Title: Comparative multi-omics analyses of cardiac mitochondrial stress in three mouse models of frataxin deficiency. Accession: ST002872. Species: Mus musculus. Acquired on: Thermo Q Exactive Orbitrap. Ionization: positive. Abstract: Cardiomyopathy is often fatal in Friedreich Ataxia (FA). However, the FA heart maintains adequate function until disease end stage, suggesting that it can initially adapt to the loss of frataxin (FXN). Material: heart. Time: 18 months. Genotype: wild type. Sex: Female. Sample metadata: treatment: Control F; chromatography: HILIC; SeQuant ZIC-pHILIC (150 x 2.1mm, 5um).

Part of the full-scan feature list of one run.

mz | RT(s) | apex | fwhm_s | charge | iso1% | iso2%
90.055 | 604 | 2.2e7 | 8 | - | - | -
115.063 | 604 | 8.4e5 | 33 | - | - | -
132.061 | 604 | 7.8e5 | 19 | - | - | -
136.048 | 605 | 9.8e5 | 28 | - | - | -
186.106 | 606 | 2.6e6 | 19 | 1 | 10 | 6
114.062 | 606 | 5.6e5 | 12 | - | - | -
754.374 | 606 | 5.1e5 | 11 | 1 | 34 | -
230.096 | 608 | 1.1e7 | 19 | 1 | 10 | 5
90.055 | 609 | 2.9e7 | 8 | 1 | 3 | 1
120.066 | 609 | 7.3e6 | 10 | 1 | 4 | -
115.070 | 609 | 3.4e6 | 6 | 1 | 2 | -
245.107 | 609 | 5.9e5 | 14 | - | - | -
156.077 | 610 | 1.4e7 | 11 | - | - | -
361.165 | 610 | 3.7e6 | 18 | 1 | 14 | -
285.128 | 610 | 1.1e6 | 29 | 1 | 12 | -
114.070 | 610 | 5.6e5 | 32 | 1 | 7 | 11
95.060 | 611 | 5.7e5 | 252 | - | - | -
262.129 | 612 | 5.5e7 | 10 | 1 | 12 | 1
131.082 | 612 | 1.0e6 | 16 | - | - | -
90.055 | 614 | 2.5e7 | 6 | - | - | -
252.078 | 614 | 6.9e5 | 8 | - | - | -
247.058 | 615 | 4.5e6 | 11 | 1 | 7 | -
178.059 | 615 | 4.9e5 | 9 | - | - | -
110.027 | 616 | 3.9e6 | 6 | 1 | 3 | -
115.070 | 616 | 2.4e6 | 30 | - | - | -
269.040 | 616 | 1.2e6 | 6 | 1 | 10 | -
156.077 | 617 | 2.0e7 | 9 | 1 | 6 | 1
102.128 | 617 | 1.4e6 | 24 | - | - | -
110.071 | 617 | 5.0e5 | 20 | - | - | -
146.092 | 618 | 1.2e6 | 12 | - | - | -
110.027 | 620 | 3.9e6 | 8 | 1 | 3 | 7
247.167 | 620 | 4.9e5 | 19 | - | - | -
215.070 | 620 | 4.9e5 | 8 | - | - | -
248.113 | 621 | 3.2e7 | 8 | 1 | 11 | 1
108.011 | 621 | 7.0e5 | 4 | - | - | -
83.060 | 622 | 4.4e6 | 16 | - | - | -
235.042 | 622 | 5.3e5 | 12 | - | - | -
167.049 | 623 | 4.1e7 | 5 | - | - | -
126.013 | 624 | 6.0e5 | 12 | - | - | -
83.060 | 626 | 4.9e6 | 32 | - | - | -
84.044 | 626 | 1.7e6 | 5 | - | - | -
148.004 | 626 | 9.8e5 | 25 | - | - | -
246.022 | 626 | 5.4e5 | 25 | - | - | -
251.026 | 627 | 5.3e5 | 14 | - | - | -
126.022 | 628 | 6.8e8 | 18 | 1 | 0 | 5
167.049 | 628 | 5.6e7 | 13 | 1 | 4 | 4
143.049 | 628 | 2.5e7 | 18 | 1 | 2 | -
127.025 | 628 | 1.5e7 | 18 | - | - | -
127.021 | 628 | 5.0e6 | 18 | - | - | -
80.964 | 628 | 6.3e5 | 11 | - | - | -
251.037 | 629 | 7.5e7 | 14 | 1 | 4 | 8
376.051 | 629 | 1.7e7 | 14 | 1 | 7 | 13
626.081 | 629 | 1.3e7 | 13 | 1 | 16 | 22
518.093 | 629 | 5.3e6 | 13 | 1 | 14 | 19
84.044 | 629 | 3.1e6 | 5 | - | - | -
147.070 | 629 | 2.8e6 | 8 | - | - | -
127.019 | 629 | 2.4e6 | 16 | - | - | -
393.078 | 629 | 1.9e6 | 14 | 1 | 15 | -
876.111 | 629 | 1.8e6 | 13 | 1 | 24 | 34
893.137 | 629 | 7.7e5 | 11 | 1 | 26 | 28
768.123 | 629 | 6.0e5 | 12 | 1 | 46 | -
501.066 | 630 | 2.0e7 | 14 | 1 | 12 | 16
108.011 | 630 | 2.7e6 | 8 | - | - | -
751.096 | 630 | 2.5e6 | 13 | 1 | 23 | 28
147.068 | 630 | 1.0e6 | 14 | - | - | -
147.086 | 630 | 5.8e5 | 13 | - | - | -
252.035 | 630 | 5.6e5 | 15 | - | - | -
147.083 | 631 | 3.1e6 | 16 | - | - | -
147.084 | 631 | 1.2e6 | 15 | - | - | -
145.044 | 631 | 1.2e6 | 16 | - | - | -
126.014 | 631 | 1.1e6 | 18 | - | - | -
130.046 | 631 | 7.1e5 | 9 | - | - | -
102.055 | 631 | 6.5e5 | 19 | - | - | -
251.023 | 631 | 5.7e5 | 14 | - | - | -
126.017 | 633 | 5.0e6 | 16 | - | - | -
772.150 | 633 | 2.0e6 | 12 | 1 | 23 | 22
397.106 | 633 | 9.4e5 | 13 | 1 | 7 | -
643.107 | 633 | 9.1e5 | 14 | - | - | -
126.031 | 633 | 8.5e5 | 14 | 3 | 28 | -
147.076 | 634 | 4.5e8 | 16 | 1 | 6 | 1
130.050 | 634 | 1.4e8 | 16 | 1 | 0 | 1
171.076 | 634 | 1.3e7 | 15 | 1 | 8 | -
522.121 | 634 | 8.5e6 | 13 | 1 | 15 | 12
131.053 | 634 | 7.4e6 | 16 | 1 | 12 | -
126.026 | 634 | 5.1e6 | 15 | - | - | -
83.060 | 634 | 4.1e6 | 8 | - | - | -
647.136 | 634 | 3.7e6 | 12 | 1 | 18 | 20
272.091 | 634 | 1.9e6 | 13 | 1 | 5 | 4
897.166 | 634 | 1.2e6 | 12 | 1 | 41 | 31
384.089 | 634 | 9.4e5 | 12 | 1 | 10 | -
216.063 | 634 | 5.8e5 | 14 | - | - | -
84.044 | 635 | 4.0e6 | 11 | 1 | 5 | -
148.074 | 635 | 3.6e6 | 16 | - | - | -
90.055 | 635 | 2.7e6 | 7 | - | - | -
101.071 | 635 | 2.5e6 | 16 | - | - | -
114.091 | 635 | 1.8e6 | 49 | - | - | -
102.128 | 635 | 1.7e6 | 15 | - | - | -
88.112 | 635 | 1.4e6 | 30 | - | - | -
81.045 | 635 | 1.3e6 | 26 | - | - | -
132.102 | 635 | 7.0e5 | 49 | - | - | -
147.071 | 636 | 3.1e6 | 8 | - | - | -
130.046 | 636 | 7.4e5 | 11 | - | - | -
371.316 | 638 | 1.2e6 | 126 | - | - | -
81.045 | 640 | 1.1e6 | 7 | 1 | 8 | -
293.146 | 640 | 1.1e6 | 12 | 1 | 11 | -
129.066 | 641 | 5.7e5 | 39 | - | - | -
206.078 | 641 | 4.9e5 | 29 | - | - | -
171.149 | 642 | 2.5e6 | 77 | - | - | -
154.134 | 642 | 5.2e5 | 11 | - | - | -
198.124 | 643 | 1.3e6 | 12 | 1 | 9 | -
84.044 | 644 | 1.4e6 | 12 | - | - | -
162.112 | 644 | 5.1e5 | 29 | - | - | -
118.086 | 646 | 2.0e6 | 11 | - | - | -
168.044 | 646 | 1.1e6 | 17 | - | - | -
220.118 | 646 | 8.6e5 | 11 | - | - | -
73.789 | 646 | 8.3e5 | 13 | - | - | -
789.132 | 647 | 8.6e5 | 12 | 1 | 32 | 10
156.077 | 649 | 8.0e6 | 8 | - | - | -
88.112 | 649 | 1.1e6 | 28 | - | - | -
161.128 | 649 | 4.9e5 | 17 | - | - | -
664.117 | 650 | 2.9e7 | 13 | 1 | 26 | 6
76.039 | 650 | 2.2e7 | 7 | 1 | 2 | -
133.061 | 650 | 1.2e7 | 11 | 1 | 4 | 1
73.789 | 650 | 1.3e6 | 10 | - | - | -
258.110 | 650 | 6.4e5 | 18 | 1 | 12 | -
332.562 | 652 | 3.4e6 | 11 | 2 | 25 | -
117.066 | 652 | 2.7e6 | 7 | 1 | 5 | 6
542.069 | 652 | 5.0e5 | 11 | 1 | 23 | -
212.095 | 653 | 1.5e7 | 14 | 1 | 7 | 5
123.055 | 653 | 1.3e7 | 18 | 1 | 6 | -
156.077 | 653 | 8.1e6 | 8 | - | - | -
118.061 | 653 | 4.5e6 | 14 | 1 | 3 | -
198.089 | 653 | 1.4e6 | 14 | 1 | 7 | -
309.129 | 653 | 1.3e6 | 22 | 1 | 11 | -
686.099 | 653 | 5.8e5 | 12 | 1 | 26 | -
76.039 | 654 | 2.1e7 | 10 | 1 | 2 | 1
227.114 | 654 | 3.8e6 | 11 | 1 | 10 | -
122.081 | 655 | 1.7e7 | 78 | - | - | -
216.063 | 655 | 4.3e6 | 12 | 1 | 5 | -
194.085 | 655 | 7.0e5 | 18 | 1 | 12 | -
159.077 | 656 | 5.3e6 | 4 | - | - | -
102.128 | 656 | 1.3e6 | 22 | - | - | -
399.145 | 658 | 6.5e6 | 11 | 1 | 15 | 3
83.060 | 658 | 4.1e6 | 6 | - | - | -
148.080 | 658 | 1.7e6 | 8 | - | - | -
426.048 | 658 | 8.6e5 | 7 | - | - | -
261.145 | 659 | 1.5e7 | 10 | 1 | 12 | 1
136.097 | 659 | 1.1e6 | 6 | - | - | -
106.050 | 660 | 3.6e6 | 12 | 1 | 3 | -
118.086 | 660 | 2.0e6 | 10 | - | - | -
559.159 | 660 | 1.8e6 | 12 | 1 | 21 | 5
176.103 | 661 | 5.6e7 | 17 | 1 | 7 | 1
159.077 | 661 | 1.7e7 | 15 | 1 | 7 | 1
113.071 | 661 | 8.7e5 | 18 | - | - | -
200.103 | 661 | 5.6e5 | 17 | - | - | -
177.101 | 662 | 5.4e5 | 15 | - | - | -
136.097 | 664 | 9.9e5 | 5 | - | - | -
666.132 | 665 | 5.1e6 | 17 | - | - | -
260.135 | 665 | 7.3e5 | 18 | - | - | -
348.070 | 666 | 1.6e8 | 15 | 1 | 10 | 2
695.134 | 666 | 7.5e6 | 13 | 1 | 25 | 6
83.060 | 668 | 4.5e6 | 13 | - | - | -
118.086 | 668 | 1.4e6 | 17 | - | - | -
667.136 | 668 | 1.3e6 | 17 | - | - | -
136.062 | 670 | 7.2e6 | 114 | 1 | 7 | -
531.137 | 670 | 5.0e6 | 12 | 1 | 17 | 4
136.097 | 670 | 1.1e6 | 6 | - | - | -
184.073 | 671 | 1.2e8 | 13 | 1 | 6 | 1
379.128 | 673 | 4.1e6 | 12 | 1 | 15 | 4
184.065 | 673 | 1.1e6 | 11 | - | - | -
367.140 | 673 | 1.1e6 | 10 | 1 | 13 | -
288.075 | 673 | 7.2e5 | 14 | 1 | 10 | 15
184.080 | 673 | 5.9e5 | 12 | - | - | -
102.128 | 674 | 1.2e6 | 7 | - | - | -
655.155 | 674 | 1.1e6 | 14 | - | - | -
270.064 | 674 | 5.2e5 | 14 | - | - | -
147.077 | 676 | 6.8e6 | 29 | - | - | -
171.149 | 676 | 2.1e6 | 23 | - | - | -
114.091 | 676 | 1.4e6 | 189 | 1 | 8 | -
262.051 | 676 | 9.1e5 | 19 | - | - | -
245.113 | 677 | 2.5e6 | 13 | 1 | 12 | 2
491.158 | 677 | 6.6e5 | 11 | 1 | 17 | -
179.049 | 677 | 6.2e5 | 16 | - | - | -
308.091 | 678 | 7.1e7 | 16 | 1 | 10 | 4
136.097 | 680 | 1.7e6 | 12 | - | - | -
118.086 | 680 | 1.7e6 | 12 | - | - | -
615.175 | 680 | 1.4e6 | 11 | 1 | 23 | 10
81.045 | 680 | 9.9e5 | 12 | - | - | -
326.108 | 680 | 4.8e5 | 12 | - | - | -
130.050 | 684 | 1.7e7 | 5 | - | - | -
84.044 | 684 | 1.4e6 | 5 | - | - | -
330.073 | 685 | 5.4e6 | 11 | 1 | 11 | 4
148.053 | 685 | 1.2e6 | 12 | - | - | -
83.060 | 688 | 4.6e6 | 22 | - | - | -
84.044 | 688 | 3.4e6 | 5 | 1 | 5 | -
88.112 | 688 | 1.1e6 | 12 | - | - | -
156.077 | 689 | 3.1e6 | 29 | 1 | 6 | -
131.053 | 689 | 2.2e6 | 11 | 1 | 1 | -
90.055 | 689 | 1.0e6 | 10 | - | - | -
370.053 | 689 | 9.2e5 | 18 | 1 | 13 | -
114.066 | 690 | 1.0e7 | 62 | - | - | -
171.077 | 690 | 4.7e6 | 14 | 1 | 9 | -
295.114 | 690 | 1.2e6 | 13 | 1 | 12 | -
148.061 | 691 | 3.4e8 | 13 | 1 | 6 | 1
130.050 | 691 | 4.4e7 | 12 | 1 | 5 | 1
102.055 | 691 | 5.0e6 | 14 | 1 | 4 | -
84.044 | 691 | 4.0e6 | 7 | - | - | -
171.149 | 691 | 2.2e6 | 63 | - | - | -
149.058 | 691 | 1.3e6 | 12 | - | - | -
333.061 | 691 | 6.8e5 | 14 | 1 | 15 | -
310.113 | 691 | 6.6e5 | 10 | 1 | 16 | -
317.083 | 691 | 5.4e5 | 14 | 1 | 18 | 12
212.095 | 692 | 6.7e6 | 29 | 1 | 8 | 4
435.128 | 692 | 1.5e6 | 11 | 1 | 17 | 5
310.057 | 692 | 7.5e5 | 13 | - | - | -
288.075 | 694 | 3.2e6 | 13 | 1 | 10 | 5
270.064 | 694 | 4.9e5 | 12 | - | - | -
83.060 | 695 | 3.9e6 | 51 | - | - | -
768.123 | 696 | 1.7e6 | 14 | 1 | 26 | 9
268.104 | 696 | 1.3e6 | 202 | 1 | 13 | -
81.045 | 696 | 1.1e6 | 263 | - | - | -
116.034 | 698 | 5.5e5 | 4 | - | - | -
489.115 | 700 | 5.1e6 | 13 | 1 | 15 | 3
231.098 | 700 | 2.8e6 | 15 | 1 | 10 | -
162.076 | 700 | 1.5e6 | 13 | 1 | 6 | -
511.097 | 701 | 6.6e5 | 12 | 1 | 14 | -
132.077 | 705 | 4.3e6 | 18 | - | - | -
118.086 | 705 | 2.0e6 | 23 | - | - | -
116.034 | 705 | 1.4e6 | 7 | 1 | 4 | -
134.045 | 706 | 2.4e7 | 14 | 1 | 4 | 1
88.039 | 706 | 1.7e6 | 14 | 1 | 3 | -
157.061 | 706 | 5.4e5 | 12 | - | - | -
276.119 | 707 | 1.1e6 | 11 | 1 | 11 | -
305.029 | 707 | 5.9e5 | 12 | 1 | 10 | -
178.009 | 707 | 5.0e5 | 15 | - | - | -
137.071 | 710 | 2.0e6 | 46 | 1 | 7 | -
206.152 | 710 | 1.4e6 | 13 | - | - | -
249.064 | 710 | 1.2e6 | 17 | 1 | 8 | -
122.081 | 711 | 1.5e7 | 16 | - | - | -
118.086 | 711 | 2.4e6 | 16 | - | - | -
156.077 | 711 | 2.3e6 | 8 | - | - | -
171.113 | 711 | 7.0e5 | 354 | - | - | -
233.150 | 715 | 1.4e6 | 8 | 1 | 10 | -
310.113 | 717 | 7.1e5 | 15 | 1 | 13 | -
384.115 | 720 | 3.3e6 | 10 | 1 | 15 | 2
262.104 | 720 | 6.2e5 | 11 | 1 | 8 | -
142.027 | 721 | 9.1e6 | 6 | 1 | 2 | -
202.071 | 721 | 8.9e5 | 10 | 1 | 9 | -
367.017 | 721 | 4.8e5 | 14 | - | - | -
314.040 | 722 | 1.7e6 | 11 | 1 | 6 | 2
283.046 | 722 | 7.4e5 | 10 | - | - | -
173.021 | 723 | 1.7e7 | 12 | 1 | 3 | 1
140.011 | 723 | 3.0e6 | 12 | 1 | 3 | 2
345.035 | 723 | 2.9e6 | 10 | 1 | 7 | 2
195.003 | 723 | 1.9e6 | 14 | 1 | 3 | -
98.984 | 723 | 1.5e6 | 12 | - | - | -
242.079 | 723 | 5.7e5 | 11 | - | - | -
214.048 | 723 | 5.3e5 | 11 | - | - | -
190.048 | 724 | 1.3e6 | 12 | - | - | -
122.081 | 726 | 1.1e7 | 21 | - | - | -
560.080 | 726 | 1.8e6 | 12 | 1 | 17 | 4
118.086 | 727 | 2.1e6 | 19 | - | - | -
353.062 | 732 | 5.7e5 | 10 | - | - | -
423.079 | 735 | 6.6e5 | 11 | 1 | 10 | -
212.043 | 736 | 1.8e7 | 13 | 1 | 4 | -
132.077 | 736 | 5.3e6 | 19 | - | - | -
325.043 | 736 | 9.0e5 | 14 | 1 | 9 | -
257.090 | 738 | 2.3e6 | 14 | 1 | 7 | 2
428.037 | 740 | 1.0e7 | 20 | 1 | 11 | 2
83.060 | 742 | 2.7e6 | 10 | - | - | -
245.042 | 742 | 1.5e6 | 14 | 1 | 7 | -
241.049 | 743 | 1.5e6 | 15 | 1 | 6 | 4
171.149 | 745 | 1.8e6 | 6 | - | - | -
608.089 | 745 | 1.1e6 | 14 | 1 | 20 | 6
447.068 | 748 | 1.3e6 | 14 | 1 | 13 | 3
250.092 | 748 | 1.2e6 | 12 | 1 | 10 | -
242.642 | 748 | 5.8e5 | 19 | 2 | 29 | -
349.055 | 752 | 9.8e6 | 14 | 1 | 10 | 2
137.046 | 752 | 4.3e6 | 12 | 1 | 5 | -
204.087 | 752 | 3.8e6 | 9 | 1 | 8 | 1
186.076 | 752 | 1.1e6 | 9 | 1 | 10 | -
138.055 | 752 | 8.4e5 | 11 | 1 | 7 | -
371.037 | 752 | 6.4e5 | 15 | 1 | 11 | -
205.118 | 756 | 1.8e6 | 14 | 1 | 9 | -
148.061 | 757 | 1.5e6 | 31 | - | - | -
324.059 | 757 | 8.5e5 | 21 | - | - | -
192.033 | 758 | 6.3e5 | 14 | 1 | 7 | 5
130.050 | 761 | 9.5e5 | 47 | - | - | -
416.861 | 762 | 5.0e5 | 16 | 1 | 6 | -
291.130 | 767 | 5.8e5 | 14 | 1 | 10 | -
132.077 | 769 | 4.5e6 | 30 | - | - | -
175.144 | 772 | 5.4e5 | 20 | 1 | 8 | -
132.077 | 776 | 4.6e6 | 8 | - | - | -
171.149 | 776 | 1.8e6 | 45 | - | - | -
118.086 | 781 | 2.2e6 | 71 | - | - | -
132.077 | 784 | 4.9e6 | 17 | - | - | -
122.081 | 793 | 7.9e6 | 38 | - | - | -
203.150 | 793 | 2.6e6 | 22 | 1 | 9 | -
301.152 | 793 | 6.6e5 | 19 | 1 | 9 | -
386.047 | 795 | 7.7e5 | 18 | 1 | 11 | -
364.065 | 800 | 5.1e6 | 16 | 1 | 11 | 2
152.057 | 800 | 6.2e5 | 16 | 1 | 5 | -
405.010 | 801 | 5.9e5 | 15 | 1 | 11 | -
584.089 | 803 | 8.2e5 | 15 | 1 | 18 | 5
171.149 | 808 | 1.9e6 | 24 | - | - | -
261.037 | 808 | 6.7e5 | 17 | 1 | 6 | -
278.064 | 808 | 5.3e5 | 17 | 1 | 7 | -
508.004 | 816 | 8.8e5 | 28 | 1 | 12 | 3
132.077 | 818 | 3.9e6 | 44 | - | - | -
118.086 | 819 | 2.4e6 | 31 | - | - | -
83.060 | 821 | 2.6e6 | 10 | - | - | -
171.149 | 821 | 1.8e6 | 5 | - | - | -
102.128 | 821 | 1.6e6 | 346 | - | - | -
74.096 | 821 | 5.9e5 | 405 | 1 | 6 | -
171.149 | 826 | 2.0e6 | 31 | - | - | -
179.129 | 826 | 1.8e6 | 14 | - | - | -
112.087 | 826 | 7.8e5 | 54 | - | - | -
357.250 | 827 | 4.4e6 | 26 | 1 | 18 | 2
222.055 | 827 | 6.5e5 | 276 | 1 | 9 | -
189.160 | 828 | 1.2e7 | 18 | 1 | 10 | 1
122.081 | 828 | 7.3e6 | 99 | - | - | -
83.060 | 828 | 2.5e6 | 179 | - | - | -
613.160 | 831 | 9.4e6 | 14 | 1 | 25 | 9
83.060 | 831 | 2.4e6 | 6 | - | - | -
635.142 | 832 | 8.7e5 | 17 | - | - | -
181.029 | 836 | 1.3e6 | 52 | - | - | -
307.083 | 836 | 5.0e5 | 14 | 2 | 22 | -
136.062 | 841 | 3.7e6 | 45 | - | - | -
114.066 | 846 | 3.5e6 | 7 | - | - | -
667.083 | 850 | 1.3e6 | 16 | 1 | 20 | 7
191.139 | 856 | 1.2e6 | 17 | 1 | 8 | -
114.066 | 861 | 3.5e6 | 38 | - | - | -
291.082 | 861 | 5.5e5 | 16 | 1 | 11 | -
114.091 | 870 | 1.3e6 | 37 | - | - | -
171.149 | 875 | 1.8e6 | 27 | - | - | -
338.030 | 875 | 1.3e6 | 17 | 1 | 7 | 4
136.062 | 880 | 3.3e6 | 37 | - | - | -
118.086 | 880 | 2.3e6 | 43 | 1 | 6 | -
161.129 | 880 | 1.3e6 | 9 | - | - | -
171.149 | 884 | 1.9e6 | 27 | - | - | -
161.129 | 886 | 1.9e6 | 16 | 1 | 7 | -
114.066 | 890 | 3.2e6 | 80 | - | - | -
136.062 | 903 | 3.0e6 | 7 | - | - | -
246.181 | 905 | 7.9e6 | 23 | 1 | 12 | -
181.028 | 908 | 1.3e6 | 59 | - | - | -
136.062 | 909 | 3.0e6 | 14 | - | - | -
118.086 | 909 | 2.2e6 | 35 | - | - | -
171.149 | 917 | 1.8e6 | 12 | - | - | -
464.081 | 921 | 1.8e6 | 17 | 1 | 15 | 4
136.062 | 924 | 3.0e6 | 8 | - | - | -
132.102 | 925 | 6.2e5 | 388 | - | - | -
171.149 | 926 | 1.9e6 | 26 | - | - | -
136.062 | 943 | 3.2e6 | 79 | - | - | -
118.086 | 946 | 2.2e6 | 46 | - | - | -
147.113 | 947 | 2.0e7 | 20 | 1 | 0 | 1
130.086 | 947 | 4.1e6 | 20 | 1 | 6 | -
148.116 | 947 | 1.3e6 | 20 | 1 | 2 | -
114.091 | 963 | 1.3e6 | 81 | - | - | -
114.066 | 976 | 2.8e6 | 82 | - | - | -
175.119 | 977 | 2.5e7 | 25 | 1 | 6 | -
197.101 | 979 | 8.0e5 | 27 | 1 | 7 | -
118.086 | 988 | 2.1e6 | 54 | - | - | -
114.091 | 1000 | 1.4e6 | 54 | - | - | -
181.028 | 1001 | 1.4e6 | 97 | - | - | -
130.159 | 1001 | 8.2e5 | 637 | - | - | -
165.051 | 1001 | 6.4e5 | 278 | - | - | -
136.062 | 1013 | 2.6e6 | 11 | - | - | -
171.149 | 1018 | 1.8e6 | 23 | - | - | -
88.112 | 1021 | 1.4e6 | 357 | 1 | 6 | -
136.062 | 1038 | 2.6e6 | 31 | - | - | -
118.086 | 1038 | 2.1e6 | 28 | - | - | -
227.061 | 1038 | 5.5e5 | 199 | 1 | 8 | -
102.128 | 1041 | 1.5e6 | 28 | - | - | -
113.107 | 1042 | 5.5e5 | 447 | - | - | -
163.133 | 1046 | 9.1e5 | 485 | - | - | -
171.149 | 1048 | 1.9e6 | 12 | - | - | -
114.091 | 1048 | 1.4e6 | 28 | - | - | -
186.034 | 1049 | 5.4e5 | 169 | - | - | -
